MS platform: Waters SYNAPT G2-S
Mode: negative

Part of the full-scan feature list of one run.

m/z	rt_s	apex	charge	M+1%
193.034	150	6.6e3	-	-
644.098	150	6.4e3	1	37
113.024	150	6.2e3	-	-
768.165	150	4.8e3	-	-
431.093	151	2.1e5	1	17
863.190	151	4.4e4	1	41
172.097	151	2.5e4	-	-
435.135	151	2.3e4	-	-
255.064	151	1.6e4	-	-
130.087	151	1.2e4	-	-
175.024	151	1.2e4	1	7
190.050	151	1.1e4	-	-
146.060	151	9.7e3	-	-
121.029	151	9.2e3	-	-
239.090	151	7.4e3	-	-
222.076	151	5.1e3	-	-
131.071	151	4.8e3	-	-
192.065	152	1.1e5	1	9
225.112	152	1.2e4	1	10
275.021	152	7.4e3	1	14
471.156	152	6.6e3	-	-
404.190	152	5.5e3	-	-
201.112	152	4.9e3	-	-
239.995	152	4.6e3	1	13
172.991	153	6.9e4	1	6
307.137	153	3.6e4	-	-
293.061	153	3.2e4	1	12
224.091	153	2.8e4	-	-
253.033	153	2.0e4	1	12
319.137	153	1.6e4	1	16
416.187	153	1.0e4	-	-
130.998	153	8.3e3	-	-
403.192	153	6.7e3	-	-
103.003	153	6.0e3	-	-
124.040	153	5.0e3	-	-
401.177	154	1.2e4	1	21
418.204	157	3.6e4	1	18
218.996	157	9.7e3	1	10
429.078	158	2.1e4	1	19
273.005	158	1.6e4	1	12
252.050	158	6.7e3	-	-
193.050	158	4.6e3	1	10
295.127	159	2.4e4	-	-
163.040	159	1.1e4	1	10
119.050	159	7.9e3	-	-
399.162	159	7.7e3	-	-
172.097	160	8.2e4	1	7
130.087	160	5.1e4	-	-
159.066	160	3.1e4	-	-
363.126	160	8.5e3	1	17
405.209	160	6.0e3	1	22
397.146	160	5.5e3	1	12
228.123	160	5.2e3	-	-
214.107	161	1.6e4	1	12
241.106	161	1.0e4	-	-
347.131	161	8.2e3	1	17
416.189	161	6.5e3	-	-
189.076	162	2.3e4	1	8
227.128	162	7.5e3	-	-
380.059	163	7.1e3	-	-
113.024	163	6.3e3	-	-
206.081	163	5.9e3	-	-
371.131	163	5.0e3	-	-
283.080	164	4.4e4	1	13
254.048	164	8.5e3	1	13
258.990	164	7.9e3	1	12
334.130	164	6.4e3	1	22
360.145	164	6.4e3	1	25
182.081	165	2.2e5	-	-
173.081	165	8.3e3	-	-
433.110	167	1.5e5	1	17
194.045	167	1.4e5	1	7
150.056	167	9.2e4	1	7
376.140	168	1.7e4	1	18
347.132	168	1.1e4	1	19
232.079	168	1.0e4	-	-
359.131	168	8.4e3	-	-
399.162	169	1.3e4	1	19
535.176	169	5.5e3	1	22
431.094	170	1.8e5	1	17
635.190	170	1.4e4	1	29
374.133	170	1.3e4	-	-
170.082	170	9.0e3	-	-
380.172	170	7.1e3	1	19
453.076	170	6.8e3	1	23
203.001	171	6.2e4	-	-
375.163	171	1.5e4	-	-
165.055	171	1.4e4	-	-
253.050	171	6.0e3	-	-
293.014	171	4.5e3	1	12
345.153	172	1.4e4	1	15
123.045	172	5.8e3	1	9
549.155	172	5.6e3	1	34
401.178	173	1.6e4	1	17
297.096	173	9.4e3	-	-
184.098	174	7.3e5	1	7
172.097	174	3.7e4	-	-
242.139	174	3.4e4	1	10
303.179	174	2.6e4	-	-
403.194	174	2.0e4	1	20
